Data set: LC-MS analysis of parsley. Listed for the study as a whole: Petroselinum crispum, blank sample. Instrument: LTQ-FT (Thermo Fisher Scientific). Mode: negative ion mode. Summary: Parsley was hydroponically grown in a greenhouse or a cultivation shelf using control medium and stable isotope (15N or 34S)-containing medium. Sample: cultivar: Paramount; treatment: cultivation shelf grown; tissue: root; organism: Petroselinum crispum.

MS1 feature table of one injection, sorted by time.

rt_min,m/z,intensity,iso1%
40.80,415.1609,2.7e4,14
40.80,471.2083,2.0e4,-
40.80,501.1616,2.0e4,-
40.83,785.2509,1.8e4,37
40.87,757.2556,6.0e4,35
40.91,589.1773,5.8e4,-
40.95,623.1979,6.1e4,34
40.95,463.2186,2.3e4,26
40.95,571.2035,1.7e4,30
40.95,531.1357,1.4e4,22
40.98,359.0806,2.6e4,14
40.98,841.2045,2.1e4,36
40.98,341.1242,1.8e4,17
40.98,581.1877,1.7e4,27
41.02,615.2293,1.7e4,-
41.02,477.1979,1.5e4,-
41.02,797.2152,1.4e4,37
41.02,761.2658,1.4e4,44
41.05,517.1564,6.5e4,26
41.05,511.1460,3.6e4,25
41.09,525.2192,2.3e4,24
41.09,697.2349,2.0e4,33
41.09,363.1119,1.7e4,-
41.09,513.1616,1.6e4,-
41.09,521.1879,1.5e4,-
41.12,973.3786,3.3e4,48
41.12,391.1610,2.2e4,16
41.12,883.2520,1.8e4,36
41.12,811.2879,1.7e4,44
41.12,1051.3543,1.6e4,52
41.12,717.2614,1.3e4,-
41.16,1045.3427,3.4e4,46
41.16,750.2831,2.1e4,30
41.16,473.1667,1.5e4,-
41.16,588.1935,1.4e4,21
41.16,639.2505,1.4e4,-
41.16,685.2348,1.4e4,28
41.20,662.2303,6.6e4,32
41.20,596.1833,4.0e4,25
41.20,923.3784,2.3e4,47
